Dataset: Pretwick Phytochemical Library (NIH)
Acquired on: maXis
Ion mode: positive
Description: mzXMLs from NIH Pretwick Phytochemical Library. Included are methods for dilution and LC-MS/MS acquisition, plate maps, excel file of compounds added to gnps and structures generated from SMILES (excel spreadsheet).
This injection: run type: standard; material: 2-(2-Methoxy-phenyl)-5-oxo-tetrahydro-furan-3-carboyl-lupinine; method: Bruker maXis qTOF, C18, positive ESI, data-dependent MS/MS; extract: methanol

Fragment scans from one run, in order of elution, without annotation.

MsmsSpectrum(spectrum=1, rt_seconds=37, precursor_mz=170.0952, mz_values=[150.148, 146.047, 124.109, 97.059, 108.083, 152.144, 105.935, 136.106], intensity_values=[1000, 790, 694, 629, 597, 532, 452, 371])

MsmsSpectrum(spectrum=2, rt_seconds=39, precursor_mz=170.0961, mz_values=[152.137, 118.921, 107.963, 98.101, 153.148, 109.089], intensity_values=[1000, 772, 743, 643, 585, 471])

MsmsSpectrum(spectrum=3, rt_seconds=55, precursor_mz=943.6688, mz_values=[139.915, 343.005, 574.031, 771.862, 654.743, 809.813, 548.785, 745.783, 757.082, 788.668, 196.107, 325.658, 698.536], intensity_values=[1000, 905, 786, 762, 714, 714, 690, 643, 548, 452, 119, 119, 119])

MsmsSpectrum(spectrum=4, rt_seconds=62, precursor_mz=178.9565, mz_values=[101.004, 116.967, 102.091, 102.998, 120.959, 100.972, 106.993], intensity_values=[1000, 394, 337, 262, 250, 231, 181])

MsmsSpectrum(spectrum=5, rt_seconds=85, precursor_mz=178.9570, mz_values=[101.003, 133.974, 124.078, 151.044], intensity_values=[1000, 562, 406, 375])

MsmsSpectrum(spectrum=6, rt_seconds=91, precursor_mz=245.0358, mz_values=[131.051, 225.999, 132.050, 188.039, 138.994, 194.835, 115.093], intensity_values=[1000, 608, 454, 320, 299, 165, 124])

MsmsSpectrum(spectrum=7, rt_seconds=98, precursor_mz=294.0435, mz_values=[206.084, 176.103, 161.085, 148.065, 176.122, 168.978, 284.909, 186.091, 188.067, 222.112, 155.899, 160.985, 234.108, 173.085, 191.079, 192.984, 120.048, 174.089, 176.043, 179.077, 149.019, 219.091, 138.966, 203.087, 133.068, 207.096, 147.077, 118.059, 196.099, 189.081, 145.087, 254.911, 219.784, 206.775], intensity_values=[1000, 968, 851, 585, 585, 575, 553, 532, 521, 521, 500, 500, 489, 458, 447, 436, 415, 404, 404, 404, 394, 394, 383, 351, 340, 340, 309, 277, 266, 192, 170, 149, 128, 117])

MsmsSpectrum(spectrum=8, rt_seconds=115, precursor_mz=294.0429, mz_values=[161.083, 220.093, 206.079, 234.111, 204.099, 202.087, 218.086, 231.944, 217.074, 190.093, 158.096, 233.112, 191.054, 246.903, 207.087, 174.093, 121.060, 148.075, 158.928, 163.003, 144.089, 204.059, 134.089, 172.078, 174.036, 203.090, 164.108, 279.871, 148.929, 235.113, 189.048, 202.046, 190.061, 192.111, 206.844, 169.874], intensity_values=[1000, 962, 935, 776, 766, 720, 720, 636, 551, 542, 514, 486, 458, 458, 448, 421, 411, 411, 411, 411, 402, 402, 383, 383, 383, 374, 365, 365, 355, 355, 346, 299, 290, 290, 290, 280])

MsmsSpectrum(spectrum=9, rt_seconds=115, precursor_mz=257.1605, mz_values=[101.954, 197.908, 207.090, 134.973, 239.189, 134.906], intensity_values=[1000, 977, 977, 884, 860, 814])

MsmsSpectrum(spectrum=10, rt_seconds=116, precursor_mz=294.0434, mz_values=[176.108, 206.081, 218.083, 166.177, 190.045, 233.103, 194.902, 146.060, 161.082, 205.056, 237.224, 161.052, 189.066, 177.111, 205.118, 234.109, 205.079, 176.071, 204.059, 165.004, 202.089, 207.081, 191.051, 232.099, 176.934, 219.091, 191.081, 206.226, 224.822, 149.089, 158.925, 162.088, 174.055, 203.088, 204.102, 206.106], intensity_values=[1000, 602, 419, 306, 306, 301, 285, 280, 269, 263, 263, 253, 253, 247, 242, 242, 237, 226, 220, 210, 210, 210, 204, 204, 199, 199, 194, 188, 188, 183, 183, 183, 183, 177, 177, 177])

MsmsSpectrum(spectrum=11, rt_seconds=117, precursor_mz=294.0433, mz_values=[176.107, 206.082, 203.091, 204.099, 202.084, 191.051, 148.074, 218.080, 134.066, 147.057, 174.091, 186.090, 175.060, 189.073, 234.115, 204.072, 161.084, 96.894, 105.897, 145.092, 175.787, 201.074, 149.082, 191.078, 200.863, 146.062, 190.078, 216.987, 133.087, 144.084, 122.096, 219.087, 218.023, 174.904, 178.125, 174.047], intensity_values=[1000, 721, 706, 676, 640, 610, 463, 419, 412, 412, 382, 382, 353, 353, 353, 346, 331, 309, 294, 294, 294, 294, 287, 272, 265, 257, 257, 250, 235, 235, 228, 228, 221, 213, 206, 191])

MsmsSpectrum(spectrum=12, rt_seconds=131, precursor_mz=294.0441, mz_values=[176.107, 218.081, 206.077, 203.092, 176.070, 189.046, 219.082, 234.109, 145.087, 161.085, 204.061, 202.087, 194.091, 219.106, 174.095, 238.888, 189.078, 133.070, 132.082, 177.095, 218.031, 179.066, 193.086, 191.097, 133.976, 161.057, 192.114, 188.070, 191.062, 173.085, 131.048, 145.903, 160.047, 190.076, 207.081, 251.133], intensity_values=[1000, 766, 632, 559, 423, 410, 359, 328, 298, 298, 268, 243, 213, 207, 198, 173, 170, 164, 158, 155, 152, 146, 146, 137, 131, 131, 131, 128, 128, 125, 122, 122, 122, 122, 122, 122])

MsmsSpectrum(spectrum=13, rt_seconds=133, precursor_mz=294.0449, mz_values=[176.106, 234.112, 218.079, 203.093, 202.085, 219.085, 161.082, 206.083, 204.104, 161.049, 191.059, 190.092, 204.062, 133.053, 176.064, 191.089, 205.076, 188.071, 148.081, 160.073, 204.993, 232.111, 177.108, 170.154, 259.891, 133.090, 174.055, 174.091, 190.068, 115.074, 177.072, 144.077, 162.039, 121.972, 126.057, 159.041], intensity_values=[1000, 991, 944, 559, 544, 507, 484, 455, 427, 423, 418, 404, 371, 357, 343, 343, 314, 310, 268, 268, 268, 258, 253, 249, 244, 235, 225, 225, 225, 216, 202, 197, 197, 193, 193, 193])

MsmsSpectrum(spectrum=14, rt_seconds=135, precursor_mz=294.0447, mz_values=[234.114, 218.083, 206.081, 204.107, 203.095, 161.080, 133.063, 202.088, 176.113, 174.054, 204.060, 190.085, 190.054, 148.073, 179.066, 219.094, 133.086, 118.065, 160.052, 177.111, 191.060, 133.983, 188.072, 250.094, 191.095, 146.060, 161.045, 235.115, 122.102, 176.072, 186.153, 105.974, 143.076, 144.082, 162.091, 189.047], intensity_values=[1000, 689, 639, 577, 490, 457, 452, 436, 423, 357, 357, 349, 340, 311, 295, 274, 266, 241, 232, 220, 220, 216, 212, 212, 208, 203, 203, 203, 199, 195, 195, 187, 187, 187, 187, 187])

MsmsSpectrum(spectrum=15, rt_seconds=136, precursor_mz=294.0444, mz_values=[234.114, 203.095, 206.084, 176.107, 219.089, 202.090, 176.071, 204.098, 204.063, 191.067, 189.036, 207.085, 161.056, 218.081, 148.077, 235.117, 177.110, 232.097, 153.099, 147.110, 131.153, 177.084, 129.074, 205.067, 205.102, 160.077, 175.100, 222.117, 116.058, 133.898, 149.079, 176.035, 130.073, 185.103, 221.984, 127.053], intensity_values=[1000, 813, 739, 722, 685, 661, 444, 427, 420, 342, 322, 322, 319, 315, 309, 288, 241, 241, 237, 220, 197, 190, 186, 186, 186, 183, 183, 180, 173, 173, 173, 173, 169, 169, 169, 166])

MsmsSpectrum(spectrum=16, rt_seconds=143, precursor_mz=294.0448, mz_values=[206.084, 176.107, 234.113, 161.084, 203.094, 218.080, 202.086, 204.102, 219.087, 174.088, 191.061, 148.076, 176.069, 133.091, 160.077, 235.117, 232.092, 188.072, 179.072, 204.063, 133.066, 189.076, 177.112, 149.066, 190.042, 189.060, 146.060, 190.087, 207.087, 162.086, 249.090, 180.070, 130.850, 144.118, 121.060, 134.036], intensity_values=[1000, 976, 797, 693, 671, 658, 646, 644, 485, 471, 447, 436, 419, 370, 354, 343, 326, 323, 310, 299, 296, 288, 263, 247, 247, 230, 227, 227, 227, 219, 197, 189, 184, 181, 175, 170])

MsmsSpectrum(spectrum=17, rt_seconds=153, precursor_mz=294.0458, mz_values=[218.081, 176.104, 204.102, 161.086, 203.100, 147.072, 166.976, 206.085, 214.922, 206.109, 181.949, 195.202, 176.070, 234.120, 189.086, 208.065, 190.092], intensity_values=[1000, 626, 557, 443, 417, 383, 374, 374, 365, 339, 330, 296, 252, 156, 130, 130, 104])

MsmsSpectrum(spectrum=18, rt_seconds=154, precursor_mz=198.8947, mz_values=[156.966, 125.005, 138.973, 115.057, 121.064, 122.981, 122.056, 120.948], intensity_values=[1000, 511, 500, 468, 351, 351, 340, 330])

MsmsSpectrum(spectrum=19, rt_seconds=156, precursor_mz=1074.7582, mz_values=[157.084, 154.090, 152.071, 1071.083, 823.972, 316.990, 898.584, 1050.948, 155.909, 802.569, 686.643], intensity_values=[1000, 621, 453, 379, 326, 316, 316, 253, 189, 158, 53])

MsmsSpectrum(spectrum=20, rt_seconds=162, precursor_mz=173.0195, mz_values=[138.949, 136.918, 129.493], intensity_values=[1000, 643, 89])

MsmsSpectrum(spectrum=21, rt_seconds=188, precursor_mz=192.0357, mz_values=[150.087, 134.062, 105.032, 135.036, 151.108, 181.072, 132.075, 150.014], intensity_values=[1000, 708, 692, 662, 662, 446, 246, 231])

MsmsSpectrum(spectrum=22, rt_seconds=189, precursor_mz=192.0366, mz_values=[134.058, 150.088, 181.075, 106.066, 122.062, 105.952, 107.071, 123.965, 118.061, 107.957, 140.948], intensity_values=[1000, 717, 467, 442, 442, 417, 358, 333, 300, 283, 242])

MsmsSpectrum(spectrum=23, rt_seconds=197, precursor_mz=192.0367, mz_values=[134.060, 106.066, 150.087, 108.086, 122.063, 164.065, 150.907, 174.094, 139.062, 131.069, 123.058, 181.072, 134.844, 135.881], intensity_values=[1000, 509, 503, 466, 294, 294, 288, 288, 251, 221, 215, 203, 123, 104])

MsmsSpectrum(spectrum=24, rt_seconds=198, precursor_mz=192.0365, mz_values=[150.090, 134.059, 108.079, 106.066, 163.968, 106.005, 165.096, 164.021, 101.981, 181.075, 178.923, 132.079, 182.080, 149.079, 164.069, 107.148, 135.065, 146.064, 181.155, 137.961, 126.914, 162.118], intensity_values=[1000, 589, 557, 416, 297, 286, 265, 260, 254, 243, 216, 205, 189, 184, 168, 119, 108, 108, 97, 86, 27, 27])

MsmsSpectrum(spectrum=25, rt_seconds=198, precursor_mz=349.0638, mz_values=[189.040, 195.887, 160.082, 347.261, 129.887, 346.262, 160.114, 145.097, 347.153], intensity_values=[1000, 1000, 923, 923, 885, 885, 865, 788, 750])

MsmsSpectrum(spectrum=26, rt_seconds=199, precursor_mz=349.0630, mz_values=[222.937, 346.259, 158.121, 347.279, 194.000, 243.140, 346.288, 262.229, 158.928], intensity_values=[1000, 1000, 804, 804, 783, 739, 717, 674, 630])

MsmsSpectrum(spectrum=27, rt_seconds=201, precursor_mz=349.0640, mz_values=[146.920, 195.041, 176.080, 105.071, 267.203, 285.076, 346.282, 214.916, 347.149, 316.901, 312.959, 258.238], intensity_values=[1000, 1000, 882, 843, 784, 784, 765, 745, 686, 627, 176, 98])

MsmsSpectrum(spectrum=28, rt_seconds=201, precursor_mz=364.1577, mz_values=[171.111, 142.075, 323.207, 353.157, 107.088, 192.904, 184.911], intensity_values=[1000, 877, 789, 702, 526, 456, 88])

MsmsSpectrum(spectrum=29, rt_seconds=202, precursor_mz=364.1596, mz_values=[362.272, 101.866, 299.055, 221.131, 255.212, 271.066, 149.096, 107.969, 142.118, 288.745, 313.816, 154.080, 267.213, 201.080, 323.042, 323.884, 144.087, 225.793, 131.048, 158.868, 304.372, 224.942, 353.411, 324.238, 314.218, 133.098, 112.981], intensity_values=[1000, 948, 877, 860, 842, 807, 754, 702, 684, 684, 667, 649, 649, 614, 614, 614, 561, 561, 544, 544, 544, 509, 421, 404, 386, 263, 140])

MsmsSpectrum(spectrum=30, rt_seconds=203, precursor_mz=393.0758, mz_values=[391.317, 149.028, 235.941, 152.150, 245.125, 247.182, 185.017, 157.099, 373.286, 381.668, 258.091, 232.087, 223.145, 390.258, 312.900, 220.238, 390.294, 389.288, 377.941, 235.963, 374.274, 186.919, 152.967], intensity_values=[1000, 713, 663, 650, 650, 613, 538, 513, 500, 475, 463, 450, 438, 438, 425, 238, 213, 200, 175, 163, 163, 150, 62])

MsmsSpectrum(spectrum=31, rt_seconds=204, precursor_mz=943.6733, mz_values=[576.792, 186.042, 333.140, 462.987, 703.634, 580.733, 636.776, 767.045, 821.866, 769.660, 703.761, 766.891, 530.854, 685.517, 711.979, 685.262, 207.787, 875.509], intensity_values=[1000, 789, 634, 620, 591, 493, 465, 465, 451, 437, 394, 338, 296, 296, 211, 183, 141, 70])

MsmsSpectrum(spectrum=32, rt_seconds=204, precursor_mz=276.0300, mz_values=[216.100, 144.046, 217.947, 188.073, 176.075, 236.945, 132.076, 158.973, 183.076, 234.953, 156.086, 212.118, 223.235, 169.079, 194.036, 218.082, 258.114, 186.055, 196.074, 193.887, 180.080, 205.050, 219.085, 217.104, 130.066, 141.074, 130.998, 184.073, 216.931, 202.097, 146.060, 257.156, 184.819], intensity_values=[1000, 416, 376, 362, 342, 329, 315, 315, 315, 302, 295, 295, 295, 282, 282, 282, 282, 275, 275, 269, 255, 248, 248, 242, 235, 235, 221, 208, 208, 181, 174, 174, 34])

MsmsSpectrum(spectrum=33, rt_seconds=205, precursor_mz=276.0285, mz_values=[216.097, 188.070, 145.925, 152.811, 159.061, 183.070, 202.086, 168.078, 270.918, 116.931, 216.140, 216.942, 103.051, 141.024, 169.915, 173.043, 173.971, 158.058, 143.035, 156.083, 174.055, 186.060, 226.082, 129.074, 173.061, 231.987, 214.919, 200.063, 246.103, 121.123, 130.063, 154.073, 189.045, 114.156, 162.054, 145.152], intensity_values=[1000, 636, 477, 379, 379, 371, 364, 356, 356, 348, 348, 348, 326, 326, 326, 326, 326, 318, 311, 311, 311, 303, 303, 295, 295, 295, 288, 280, 280, 273, 273, 273, 265, 258, 220, 205])

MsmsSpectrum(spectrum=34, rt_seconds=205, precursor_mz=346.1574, mz_values=[194.852, 243.062, 344.257, 236.226, 332.802, 207.061, 328.102, 207.893, 235.987, 285.198, 263.287], intensity_values=[1000, 886, 773, 750, 659, 614, 568, 477, 432, 318, 182])

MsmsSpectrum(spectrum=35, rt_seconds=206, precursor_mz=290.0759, mz_values=[124.111, 142.124, 125.120, 121.068, 104.059, 186.898, 103.057, 160.129, 130.018, 201.933, 96.095, 242.101, 246.909, 156.026, 203.923, 99.014, 96.892, 140.111, 122.103, 214.146, 220.912, 109.089, 131.048, 95.083, 234.958, 146.101, 241.987, 217.048, 122.071, 137.924], intensity_values=[1000, 454, 360, 242, 218, 185, 156, 137, 134, 134, 124, 124, 124, 121, 118, 116, 113, 110, 108, 108, 105, 99, 97, 94, 94, 86, 86, 83, 78, 78])

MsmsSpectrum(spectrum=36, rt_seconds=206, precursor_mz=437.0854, mz_values=[170.994, 329.846, 271.111, 119.071, 348.850, 269.077, 218.864, 381.889, 234.918, 273.127, 311.300, 320.169, 391.265, 434.651, 123.868], intensity_values=[1000, 945, 872, 854, 800, 727, 709, 673, 600, 564, 564, 527, 509, 364, 327])

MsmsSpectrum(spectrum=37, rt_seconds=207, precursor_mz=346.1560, mz_values=[344.252, 265.008, 100.074, 230.072, 141.074, 344.178, 134.999, 299.361, 214.065, 171.116, 263.016, 272.743, 192.984, 186.919, 224.023, 246.081, 245.039, 142.127], intensity_values=[1000, 862, 845, 845, 775, 741, 707, 707, 689, 672, 620, 620, 603, 586, 586, 586, 534, 517])

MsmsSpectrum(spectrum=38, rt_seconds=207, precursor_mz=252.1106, mz_values=[166.160, 236.954, 150.126, 97.051, 191.073, 234.953, 167.164, 220.076, 123.101, 122.093, 137.118, 109.101, 152.137, 242.017, 163.024, 192.073, 149.931], intensity_values=[1000, 206, 202, 179, 172, 164, 160, 160, 153, 149, 137, 130, 130, 126, 111, 111, 61])

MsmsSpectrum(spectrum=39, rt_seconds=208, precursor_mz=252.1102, mz_values=[166.158, 192.078, 128.054, 191.076, 107.084, 152.139, 109.076, 123.101, 124.111, 119.086, 203.949, 216.831, 99.101, 216.951, 179.093, 97.083, 155.107, 150.998, 250.091, 97.991, 145.058, 109.095, 220.082, 97.008, 138.052, 152.051, 165.073, 201.865, 95.085, 185.854, 101.989, 187.205, 100.078], intensity_values=[1000, 156, 147, 147, 142, 142, 133, 131, 131, 128, 128, 128, 122, 122, 119, 117, 117, 114, 114, 111, 111, 103, 103, 100, 100, 97, 97, 94, 89, 86, 83, 81, 78])

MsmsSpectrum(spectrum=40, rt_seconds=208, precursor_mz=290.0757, mz_values=[124.109, 98.101, 146.886, 219.910, 240.997, 235.960, 145.010, 118.923, 140.951, 214.161, 156.887, 173.027, 143.915], intensity_values=[1000, 539, 500, 480, 480, 431, 363, 343, 304, 255, 235, 167, 49])
